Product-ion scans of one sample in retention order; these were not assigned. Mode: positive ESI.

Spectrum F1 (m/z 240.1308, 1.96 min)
mz <- c(83.0513, 84.0297, 84.0661, 86.0816, 87.0826, 95.0468, 110.0562, 111.0592, 112.0584, 116.0553, 129.0553, 129.0885, 147.0758, 151.0742, 155.0637, 156.0533, 161.0766, 166.0435, 167.0446, 167.0717, 174.0826, 175.0443, 178.1158, 179.1203, 190.1182, 192.1052, 197.1116, 207.1425, 210.0538, 217.0892, 217.1438, 218.0702, 223.1317, 224.1340, 234.1033, 235.0916)
intensity <- c(76, 121, 71, 999, 104, 54, 612, 110, 48, 459, 76, 67, 56, 56, 236, 48, 61, 383, 117, 52, 78, 58, 184, 50, 50, 52, 119, 82, 80, 54, 84, 82, 125, 93, 320, 121)

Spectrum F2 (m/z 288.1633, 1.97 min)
mz <- c(86.0808, 87.0846, 118.0695, 129.0848, 143.1000, 171.0926, 175.0876, 288.1630)
intensity <- c(999, 49, 80, 85, 67, 239, 290, 90)

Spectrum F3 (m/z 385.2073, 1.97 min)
mz <- c(84.0287, 86.0813, 101.0548, 110.0547, 155.0738, 169.1138, 183.1289, 189.1027, 197.1069, 198.1097, 207.1010, 211.1218, 217.0941, 235.0944, 237.1025, 259.1091, 266.0989, 270.7874, 286.1477, 287.1512, 296.1325, 310.1819, 315.1226, 363.1424, 385.2076)
intensity <- c(87, 200, 73, 317, 130, 230, 248, 180, 399, 46, 44, 117, 97, 48, 40, 64, 129, 45, 999, 126, 52, 81, 154, 231, 578)

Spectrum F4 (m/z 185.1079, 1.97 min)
mz <- c(82.0463, 86.0812, 87.0808, 97.0426, 101.0518, 112.0952, 113.0177, 114.0760, 128.0343, 131.9671, 140.0900, 157.1149, 185.1078)
intensity <- c(19, 456, 20, 20, 21, 92, 20, 28, 23, 19, 153, 329, 999)

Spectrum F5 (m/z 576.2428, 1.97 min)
mz <- c(86.0801, 98.0435, 101.0547, 110.0537, 120.0636, 155.0748, 171.0930, 198.0984, 213.1007, 216.0750, 216.0990, 217.0560, 217.1001, 218.0974, 226.0941, 235.0947, 245.1029, 246.1058, 249.0697, 266.0986, 288.1626, 297.1481, 314.1399, 315.1415, 331.1281, 332.1317, 363.1418, 419.6797, 420.1807, 428.1730, 429.1737, 468.1991, 468.6994, 470.1917, 573.2551, 576.2416)
intensity <- c(86, 52, 98, 213, 206, 158, 74, 68, 347, 62, 122, 58, 281, 70, 135, 152, 318, 51, 52, 222, 295, 53, 999, 133, 368, 78, 115, 229, 124, 428, 69, 82, 75, 72, 105, 636)

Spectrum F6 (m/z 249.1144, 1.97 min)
mz <- c(84.0293, 84.0648, 86.0799, 87.0418, 87.0843, 88.0228, 89.0242, 98.0333, 110.0534, 118.0327, 120.0598, 127.0689, 132.0846, 133.0391, 133.1583, 138.0390, 139.0514, 140.0239, 155.0621, 156.0772, 163.0788, 185.1207, 213.0651, 214.0679, 218.0072, 218.0833, 222.0919, 222.1304, 230.0864, 230.1154, 240.1465, 241.1459, 242.0491)
intensity <- c(42, 121, 103, 106, 62, 62, 59, 57, 111, 52, 44, 736, 79, 98, 44, 108, 42, 44, 999, 71, 57, 49, 502, 256, 59, 81, 79, 57, 69, 54, 135, 59, 76)

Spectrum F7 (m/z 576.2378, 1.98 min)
mz <- c(84.0277, 86.0793, 110.0534, 120.0627, 155.0724, 171.0911, 207.0996, 213.0975, 214.1013, 216.0716, 216.0976, 217.0981, 226.0918, 235.0918, 245.1003, 246.1043, 249.0701, 266.0948, 288.1609, 289.1649, 314.1360, 315.1378, 331.1246, 332.1267, 363.1384, 405.6743, 419.6745, 420.1763, 428.1678, 429.1673, 468.1963, 468.6985, 470.1917, 524.2516, 573.2512, 576.2343)
intensity <- c(45, 124, 170, 130, 160, 57, 47, 326, 51, 55, 70, 251, 74, 107, 335, 55, 61, 216, 298, 43, 999, 164, 264, 52, 113, 59, 276, 133, 288, 72, 139, 82, 63, 51, 75, 682)

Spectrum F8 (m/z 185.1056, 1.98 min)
mz <- c(74.9587, 84.9402, 86.0795, 86.1179, 87.0858, 89.0510, 112.0897, 113.9445, 114.0690, 115.0311, 140.0849, 148.9590, 157.1139, 158.1087, 165.0112, 175.9612, 185.1066)
intensity <- c(32, 39, 571, 31, 26, 32, 107, 32, 43, 27, 127, 26, 304, 29, 38, 26, 999)

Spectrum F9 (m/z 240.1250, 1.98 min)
mz <- c(81.0275, 83.0455, 83.9590, 84.0267, 86.0801, 87.0837, 88.0861, 97.0425, 110.0519, 111.0558, 116.0513, 124.9766, 127.0096, 141.0449, 155.0044, 156.0567, 157.0850, 166.0412, 167.0451, 177.0578, 178.1074, 189.0956, 193.0495, 197.1040, 203.9985, 205.1227, 209.0614, 214.0829, 222.1366, 223.1302, 225.0965, 229.1502, 234.0937, 235.0901, 236.1000, 240.1259)
intensity <- c(43, 43, 50, 131, 999, 52, 60, 52, 522, 60, 114, 59, 43, 46, 53, 100, 83, 270, 46, 65, 145, 53, 45, 207, 45, 46, 52, 83, 48, 162, 226, 52, 112, 133, 91, 115)

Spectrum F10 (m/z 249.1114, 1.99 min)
mz <- c(86.0794, 87.0374, 87.0837, 88.0243, 98.9898, 115.0692, 116.9961, 127.0689, 133.0408, 135.0540, 138.0778, 145.0301, 155.0601, 156.0634, 157.9948, 168.0918, 172.0893, 175.0935, 175.9926, 183.0905, 183.1277, 184.0741, 193.1194, 201.0966, 202.0179, 213.0628, 214.0510, 215.7884, 227.1477, 230.0859, 231.0799, 232.9865, 236.0347, 236.0905, 240.1439, 246.9846)
intensity <- c(163, 107, 60, 155, 87, 171, 58, 576, 223, 56, 52, 80, 999, 198, 68, 56, 66, 60, 58, 54, 231, 50, 68, 68, 60, 627, 89, 52, 58, 105, 58, 54, 58, 58, 229, 62)

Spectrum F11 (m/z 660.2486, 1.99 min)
mz <- c(86.0800, 110.0545, 129.0465, 129.0811, 130.0297, 133.0404, 141.0446, 147.0591, 157.0769, 171.0901, 182.0226, 221.0753, 227.0742, 241.0521, 244.0654, 244.0979, 249.0706, 258.0809, 259.0600, 276.0951, 278.0956, 288.1599, 306.0852, 307.0915, 356.0687, 391.1059, 391.1635, 419.1566, 420.1597, 485.2162, 490.1603, 513.2149, 656.2510, 657.2574, 658.2632, 660.2493)
intensity <- c(152, 45, 68, 64, 82, 196, 86, 115, 68, 114, 49, 126, 68, 69, 134, 262, 157, 43, 62, 48, 216, 97, 381, 87, 50, 168, 47, 134, 62, 43, 59, 81, 48, 321, 108, 999)

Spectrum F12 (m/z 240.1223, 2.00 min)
mz <- c(83.0382, 84.0269, 86.0784, 87.0811, 93.0316, 95.0428, 96.0340, 110.0529, 113.0860, 116.0534, 117.0570, 120.0376, 120.0617, 137.0502, 140.0553, 144.0445, 147.0698, 152.0780, 154.1020, 156.0517, 157.0878, 166.0379, 178.1107, 195.0882, 197.1041, 205.1138, 223.1260, 225.0924, 228.1549, 234.0969, 235.0814, 240.1211)
intensity <- c(68, 315, 999, 44, 44, 59, 41, 505, 50, 105, 59, 46, 50, 48, 105, 43, 44, 52, 44, 52, 116, 560, 183, 46, 204, 57, 78, 151, 69, 190, 139, 84)

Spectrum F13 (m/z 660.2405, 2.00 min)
mz <- c(86.0790, 110.0532, 129.0818, 130.0290, 133.0387, 141.0441, 147.0549, 157.0738, 169.0723, 171.0903, 176.0550, 185.0665, 216.0687, 221.0760, 227.0723, 241.0495, 244.0597, 244.0960, 245.0688, 249.0656, 258.0746, 259.0609, 276.0834, 278.0887, 279.0925, 288.1543, 306.0809, 391.0966, 391.1572, 419.1520, 490.1600, 513.2039, 656.2455, 657.2468, 658.2527, 660.2402)
intensity <- c(186, 59, 72, 130, 213, 80, 126, 90, 60, 133, 64, 59, 62, 160, 74, 117, 193, 286, 59, 236, 97, 96, 100, 383, 66, 193, 561, 183, 73, 285, 60, 153, 65, 408, 132, 999)

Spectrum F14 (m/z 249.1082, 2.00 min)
mz <- c(84.0390, 84.0610, 86.0802, 87.0354, 88.0016, 88.0237, 91.0356, 110.0542, 114.0473, 127.0680, 128.0679, 133.0379, 152.0347, 153.9954, 155.0584, 157.0870, 183.1219, 185.0634, 185.1419, 197.0784, 213.0559, 221.0378, 223.0407, 240.0437, 240.1404)
intensity <- c(65, 52, 112, 61, 80, 76, 43, 65, 54, 515, 48, 93, 63, 56, 999, 67, 121, 45, 63, 43, 298, 78, 99, 69, 115)

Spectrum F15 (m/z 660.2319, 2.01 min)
mz <- c(84.0258, 86.0778, 110.0520, 129.0803, 130.0268, 133.0382, 141.0429, 147.0526, 157.0712, 171.0866, 176.0567, 221.0724, 227.0719, 241.0506, 244.0569, 244.0932, 249.0635, 258.0748, 259.0591, 260.0736, 276.0800, 278.0878, 288.1514, 306.0789, 307.0784, 374.0740, 391.0966, 391.1624, 419.1490, 490.1540, 513.2007, 525.2061, 547.1685, 657.2424, 658.2391, 660.2324)
intensity <- c(83, 174, 85, 120, 146, 218, 92, 230, 113, 107, 128, 235, 103, 104, 217, 312, 276, 153, 94, 63, 61, 532, 359, 550, 69, 63, 128, 95, 228, 62, 143, 75, 70, 356, 134, 999)

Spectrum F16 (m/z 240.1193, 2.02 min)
mz <- c(82.0523, 84.0264, 86.0772, 95.0318, 103.9609, 110.0488, 112.0634, 116.0448, 121.0197, 129.0517, 129.0842, 136.0740, 137.0644, 152.0042, 156.0525, 157.0840, 166.0370, 172.0806, 178.1078, 185.0669, 190.1048, 190.1479, 197.0991, 199.1452, 204.0029, 207.1347, 221.0826, 223.1140, 225.0928, 227.0593, 228.1499, 229.0579, 234.0934, 235.0859, 236.0691, 240.1187)
intensity <- c(99, 488, 999, 68, 68, 849, 217, 240, 56, 102, 59, 51, 79, 65, 121, 130, 420, 68, 90, 62, 113, 62, 773, 79, 54, 56, 85, 102, 251, 62, 59, 87, 102, 206, 51, 124)

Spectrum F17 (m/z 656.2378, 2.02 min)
mz <- c(86.0777, 87.0371, 116.0505, 126.0338, 129.0789, 130.0275, 133.0393, 147.0534, 148.0357, 157.0730, 171.0839, 183.1208, 185.0655, 195.0863, 199.0825, 227.0730, 244.0594, 244.0980, 258.0767, 259.0546, 276.0800, 278.0873, 282.1041, 288.1524, 300.0811, 306.0783, 324.1169, 385.1566, 391.0965, 411.1335, 472.1853, 513.2028, 524.2012, 525.2092, 569.2162, 656.2372)
intensity <- c(157, 43, 74, 44, 47, 73, 126, 113, 54, 231, 59, 45, 222, 46, 55, 189, 54, 109, 44, 42, 70, 53, 41, 232, 64, 73, 49, 65, 119, 104, 71, 78, 150, 51, 43, 999)

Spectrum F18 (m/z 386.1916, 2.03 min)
mz <- c(84.0247, 86.0768, 101.0497, 102.0345, 110.0492, 111.0521, 155.0663, 169.1057, 176.0533, 181.0685, 183.1196, 189.0929, 197.0977, 198.0975, 199.0764, 207.0916, 208.0797, 211.1110, 217.0852, 235.0818, 237.0907, 249.0606, 259.0956, 266.0852, 270.7749, 286.1340, 287.1366, 296.1170, 297.1185, 310.1685, 314.1262, 315.1058, 363.1247, 364.1280, 378.8161, 386.1905)
intensity <- c(202, 246, 190, 43, 749, 49, 351, 178, 53, 50, 336, 101, 376, 44, 103, 93, 45, 207, 283, 85, 80, 110, 150, 345, 49, 999, 147, 178, 44, 108, 109, 393, 627, 95, 46, 124)

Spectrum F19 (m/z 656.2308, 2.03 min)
mz <- c(84.0259, 86.0759, 129.0781, 130.0247, 133.0365, 147.0549, 148.0333, 157.0704, 171.0842, 185.0614, 185.1352, 198.0548, 199.0750, 213.0521, 215.1040, 227.0690, 228.0671, 241.0428, 244.0559, 244.0929, 276.0791, 278.0840, 282.0663, 288.1485, 324.1075, 374.0638, 385.1483, 391.0875, 411.1286, 472.1697, 490.1422, 524.1927, 524.2405, 569.2142, 639.2021, 656.2288)
intensity <- c(44, 204, 131, 89, 196, 86, 76, 380, 142, 185, 46, 59, 53, 52, 43, 145, 42, 62, 121, 72, 44, 43, 46, 150, 99, 49, 48, 47, 92, 73, 43, 142, 50, 74, 46, 999)

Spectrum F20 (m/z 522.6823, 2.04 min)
mz <- c(84.0236, 84.0602, 86.0752, 87.0791, 102.0326, 129.0769, 130.0249, 131.0919, 148.0326, 157.0672, 185.0607, 222.0850, 225.0869, 235.0544, 239.1108, 240.0962, 242.1117, 245.0377, 257.1192, 314.0855, 332.0917, 333.0960, 356.1306, 357.1367, 391.6634, 392.1656, 405.6591, 406.1593, 444.1775, 449.1738, 449.6646, 472.1653, 473.1705, 513.6763, 514.1783, 522.6821)
intensity <- c(66, 150, 826, 46, 80, 214, 72, 144, 264, 71, 175, 66, 83, 213, 77, 91, 285, 50, 46, 95, 999, 132, 216, 51, 153, 58, 93, 46, 45, 46, 45, 202, 64, 122, 71, 221)

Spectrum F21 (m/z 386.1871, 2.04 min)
mz <- c(84.0240, 86.0759, 101.0487, 102.0328, 110.0482, 111.0512, 138.0405, 155.0645, 169.1042, 176.0501, 183.1172, 189.0911, 197.0953, 199.0739, 207.0898, 211.1085, 217.0831, 235.0807, 237.0851, 249.0579, 252.1304, 259.0941, 266.0827, 270.7741, 286.1309, 287.1346, 296.1120, 300.0975, 310.1635, 314.1197, 315.1031, 349.1287, 363.1206, 364.1249, 378.8081, 386.1870)
intensity <- c(274, 347, 285, 63, 999, 69, 57, 462, 180, 61, 270, 95, 364, 101, 109, 196, 362, 142, 138, 137, 79, 189, 413, 86, 959, 132, 236, 55, 70, 104, 515, 52, 896, 91, 64, 140)

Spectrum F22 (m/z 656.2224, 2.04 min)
mz <- c(86.0743, 116.0452, 129.0387, 129.0753, 130.0238, 133.0362, 147.0505, 157.0686, 171.0822, 185.0599, 195.0806, 198.0548, 199.0738, 213.0488, 216.0632, 227.0632, 241.0444, 244.0549, 244.0918, 258.0678, 259.0509, 276.0745, 278.0780, 282.0978, 288.1481, 306.0724, 324.1074, 391.0870, 411.1268, 472.1661, 490.1351, 513.1843, 524.1889, 525.1921, 569.2026, 656.2224)
intensity <- c(128, 73, 50, 59, 44, 124, 54, 302, 88, 179, 45, 61, 94, 51, 47, 93, 79, 87, 70, 49, 43, 57, 50, 74, 189, 58, 90, 93, 89, 105, 78, 61, 177, 58, 94, 999)

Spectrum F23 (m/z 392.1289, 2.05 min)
mz <- c(84.0234, 84.0600, 86.0762, 102.0339, 104.0309, 110.0460, 120.0563, 129.0759, 130.0257, 148.0309, 169.0663, 173.0603, 198.0833, 199.0748, 217.0893, 226.0771, 227.0623, 244.0883, 245.0746, 246.0759, 320.1121, 380.4673, 386.1331)
intensity <- c(98, 285, 268, 99, 57, 66, 479, 146, 72, 108, 83, 210, 40, 59, 193, 57, 43, 190, 999, 102, 112, 86, 66)

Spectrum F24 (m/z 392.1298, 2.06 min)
mz <- c(84.0228, 84.0585, 86.0751, 101.0816, 102.0323, 120.0550, 129.0752, 130.0223, 147.0476, 148.0315, 167.0862, 169.0659, 173.0604, 203.0667, 209.0499, 217.0824, 218.0943, 226.0782, 244.0545, 244.0854, 245.0725, 246.0740, 320.1096, 342.0383, 380.4628, 386.1346)
intensity <- c(105, 317, 241, 49, 117, 446, 212, 83, 53, 113, 43, 45, 228, 52, 40, 282, 50, 41, 40, 137, 999, 151, 60, 40, 64, 42)

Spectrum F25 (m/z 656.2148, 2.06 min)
mz <- c(84.0222, 86.0731, 102.0328, 116.0440, 129.0351, 130.0232, 133.0344, 148.0284, 157.0674, 171.0791, 185.0574, 195.0772, 199.0702, 213.1221, 227.0636, 241.0372, 244.0511, 258.0623, 259.0477, 282.0965, 288.1465, 326.1523, 328.1690, 374.0627, 391.0800, 411.1177, 472.1605, 473.1653, 513.1791, 524.1836, 525.1842, 569.1958, 576.1992, 639.2037, 654.1644, 656.2136)
intensity <- c(32, 60, 39, 81, 33, 75, 91, 29, 220, 46, 161, 28, 71, 60, 92, 36, 62, 32, 35, 33, 46, 34, 104, 31, 42, 76, 81, 38, 55, 164, 31, 66, 37, 49, 34, 999)

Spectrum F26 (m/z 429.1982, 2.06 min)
mz <- c(84.0203, 84.0586, 86.0748, 87.0774, 98.0379, 115.0219, 116.0460, 120.0404, 129.0762, 130.0224, 133.0404, 147.0463, 153.1103, 157.0318, 169.0995, 175.0388, 183.1149, 197.0912, 197.1188, 201.0858, 203.0295, 211.1083, 215.1009, 226.0757, 229.1127, 233.1093, 244.0862, 288.1028, 310.1599, 312.1360, 316.0969, 330.1467, 331.1496, 411.1864, 419.6534, 429.1979)
intensity <- c(92, 73, 777, 74, 67, 56, 150, 41, 45, 68, 52, 114, 45, 44, 48, 77, 214, 362, 66, 49, 143, 154, 95, 56, 93, 165, 556, 77, 168, 90, 93, 762, 91, 59, 47, 999)

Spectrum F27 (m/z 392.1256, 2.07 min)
mz <- c(84.0219, 84.0584, 86.0735, 102.0314, 120.0533, 129.0743, 130.0206, 133.0331, 147.0466, 148.0293, 173.0582, 199.0689, 208.0716, 217.0784, 226.0735, 231.0548, 244.0829, 245.0686, 246.0708, 251.1053, 380.4549, 386.1300)
intensity <- c(74, 454, 316, 102, 539, 206, 99, 40, 40, 83, 268, 68, 44, 338, 43, 54, 133, 999, 79, 40, 45, 57)

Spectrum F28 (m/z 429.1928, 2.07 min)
mz <- c(84.0577, 86.0731, 102.0308, 110.0459, 116.0437, 129.0748, 130.0185, 147.0479, 155.0859, 157.0285, 157.1055, 169.0990, 183.0715, 183.1128, 197.0909, 201.0886, 203.0271, 203.0979, 211.1027, 215.1013, 217.0719, 227.0592, 229.0729, 229.1120, 233.1069, 244.0842, 245.0872, 246.1032, 288.0985, 310.1530, 312.1352, 316.0962, 330.1413, 331.1425, 411.1816, 429.1930)
intensity <- c(90, 845, 54, 68, 289, 110, 63, 88, 52, 115, 52, 185, 88, 316, 588, 48, 79, 72, 307, 48, 43, 59, 64, 81, 174, 999, 105, 95, 44, 232, 76, 123, 744, 85, 76, 821)

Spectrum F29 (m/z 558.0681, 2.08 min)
mz <- c(84.0566, 110.0455, 111.0283, 120.0539, 122.0001, 129.0370, 129.0759, 157.0312, 171.0387, 176.0696, 194.9883, 203.0655, 221.0880, 240.0524, 249.0745, 258.0615, 269.0485, 272.0217, 290.0259, 324.0118, 341.0323, 342.0353, 374.0875, 393.0200, 411.0272, 439.0390, 457.0957, 495.0605, 512.0737, 522.0512, 523.0533, 530.0810, 540.0618, 541.0639, 555.2086, 558.0664)
intensity <- c(107, 131, 126, 747, 360, 103, 167, 116, 111, 146, 144, 106, 212, 149, 158, 194, 145, 168, 302, 107, 145, 100, 135, 254, 321, 120, 177, 108, 215, 252, 118, 332, 602, 134, 204, 999)

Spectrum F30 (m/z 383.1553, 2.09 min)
mz <- c(84.0205, 86.0723, 101.0453, 110.0439, 111.0453, 127.0563, 155.0576, 176.0467, 183.1113, 197.0877, 199.0671, 207.0843, 211.1016, 217.0741, 219.0616, 229.1092, 235.0711, 237.0765, 249.0488, 252.1184, 259.0838, 266.0719, 270.7644, 271.0994, 286.1200, 296.1022, 300.0864, 301.0957, 314.1102, 315.0912, 349.1123, 363.1074, 364.1119, 372.7849, 378.4603, 383.1551)
intensity <- c(264, 212, 314, 999, 53, 78, 460, 53, 145, 58, 100, 94, 69, 392, 67, 352, 108, 125, 122, 61, 240, 458, 148, 61, 355, 275, 64, 60, 112, 442, 64, 930, 80, 65, 123, 320)

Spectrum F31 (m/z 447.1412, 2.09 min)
mz <- c(84.0204, 84.0544, 86.0727, 98.0346, 102.0287, 104.0261, 110.0445, 129.0731, 130.0178, 142.0551, 147.0442, 173.0758, 181.0577, 183.1113, 184.1143, 201.0644, 211.1016, 212.1068, 213.0447, 217.0764, 219.0894, 229.0543, 230.0555, 241.0361, 258.0547, 299.0641, 316.1251, 317.1251, 324.1121, 342.1169, 343.1179, 344.1143, 429.1348, 445.1218, 447.1406)
intensity <- c(149, 39, 392, 39, 184, 303, 43, 61, 140, 39, 264, 58, 50, 361, 75, 190, 191, 42, 31, 41, 172, 450, 42, 39, 46, 49, 728, 89, 35, 435, 100, 35, 29, 37, 999)

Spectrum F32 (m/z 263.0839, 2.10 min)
mz <- c(103.0263, 116.0408, 117.0434, 120.0507, 121.0536, 263.0847)
intensity <- c(62, 755, 56, 999, 62, 248)

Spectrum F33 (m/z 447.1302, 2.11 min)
mz <- c(84.0195, 86.0704, 87.0737, 98.0322, 102.0273, 104.0237, 106.0206, 129.0682, 136.0412, 147.0404, 181.0552, 183.1067, 184.1094, 201.0599, 211.0958, 219.0842, 229.0488, 230.0530, 316.1174, 317.1213, 342.1102, 343.1102, 429.1236, 447.1292)
intensity <- c(47, 440, 39, 32, 34, 360, 26, 37, 29, 72, 92, 331, 78, 222, 237, 170, 343, 47, 657, 81, 472, 81, 32, 999)

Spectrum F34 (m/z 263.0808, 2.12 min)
mz <- c(103.0254, 116.0396, 120.0489, 121.0520, 263.0803)
intensity <- c(58, 713, 999, 69, 241)

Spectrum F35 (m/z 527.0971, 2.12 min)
mz <- c(84.0191, 84.0550, 86.0699, 102.0256, 110.0409, 120.0480, 126.0214, 126.0573, 129.0716, 155.0810, 173.0827, 183.0711, 201.0776, 202.0798, 203.0564, 213.0759, 217.0695, 229.0680, 244.0703, 263.0767, 266.0885, 284.1008, 298.0753, 299.0345, 312.0865, 314.1034, 330.0954, 383.1538, 396.0306, 410.0456, 411.1315, 428.0489, 429.1406, 430.1437, 525.1728, 527.0972)
intensity <- c(67, 62, 249, 209, 122, 87, 63, 56, 63, 147, 76, 384, 843, 114, 618, 65, 87, 573, 73, 59, 215, 74, 145, 374, 330, 76, 180, 58, 152, 66, 139, 211, 999, 260, 58, 713)

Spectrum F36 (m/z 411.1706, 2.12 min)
mz <- c(86.0695, 116.0401, 129.0688, 136.0411, 141.0675, 156.0645, 182.0392, 201.0769, 202.0793, 213.0747, 214.0785, 229.0661)
intensity <- c(226, 42, 43, 126, 68, 119, 206, 999, 82, 937, 60, 171)

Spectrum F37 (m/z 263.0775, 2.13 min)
mz <- c(103.0247, 116.0382, 117.0421, 120.0476, 121.0513, 263.0793)
intensity <- c(86, 707, 69, 999, 79, 206)

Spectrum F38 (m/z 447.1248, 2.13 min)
mz <- c(84.0543, 86.0693, 104.0222, 129.0658, 130.0157, 147.0398, 173.0855, 181.0552, 183.1040, 184.1062, 201.0577, 211.0928, 219.0825, 229.0457, 230.0541, 230.0827, 247.0529, 316.1138, 317.1149, 342.1059, 343.1100, 366.1210, 378.1201, 396.1245, 432.1362, 447.1253)
intensity <- c(42, 408, 341, 73, 36, 38, 35, 80, 286, 48, 224, 267, 136, 299, 37, 65, 90, 670, 71, 426, 58, 42, 34, 61, 36, 999)

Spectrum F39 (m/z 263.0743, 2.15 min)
mz <- c(103.0226, 116.0368, 117.0405, 120.0464, 121.0489, 263.0739)
intensity <- c(85, 815, 54, 999, 88, 294)

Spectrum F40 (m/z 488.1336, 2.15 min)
mz <- c(84.0166, 86.0683, 98.0294, 104.0212, 110.0402, 116.0378, 120.0458, 126.0197, 129.0652, 130.0131, 147.0365, 183.1024, 198.0628, 201.0596, 211.0884, 212.0746, 215.0851, 216.0693, 217.0782, 227.0465, 229.0440, 243.0748, 244.0679, 245.0675, 246.0710, 260.0962, 263.0735, 291.0987, 316.1109, 329.1295, 339.1090, 341.0988, 342.1015, 357.1235, 406.1376, 488.1346)
intensity <- c(46, 140, 41, 89, 77, 48, 375, 63, 43, 120, 259, 89, 60, 60, 69, 51, 141, 133, 427, 64, 53, 42, 657, 659, 80, 68, 63, 68, 81, 40, 49, 567, 248, 107, 83, 999)

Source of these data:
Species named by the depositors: Homo sapiens
MS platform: maXis
Study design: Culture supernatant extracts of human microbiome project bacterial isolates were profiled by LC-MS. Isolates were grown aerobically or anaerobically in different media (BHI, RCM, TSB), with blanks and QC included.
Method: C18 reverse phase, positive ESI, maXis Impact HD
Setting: aerobic
Extract: SPE, 100% methanol elution
Strain: Staphylococcus epidermidis BCM0060
Material: culture supernatant
Medium: tryptic soy broth
Data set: HMP cultures full set
Keywords: bacteria, cultures, gut
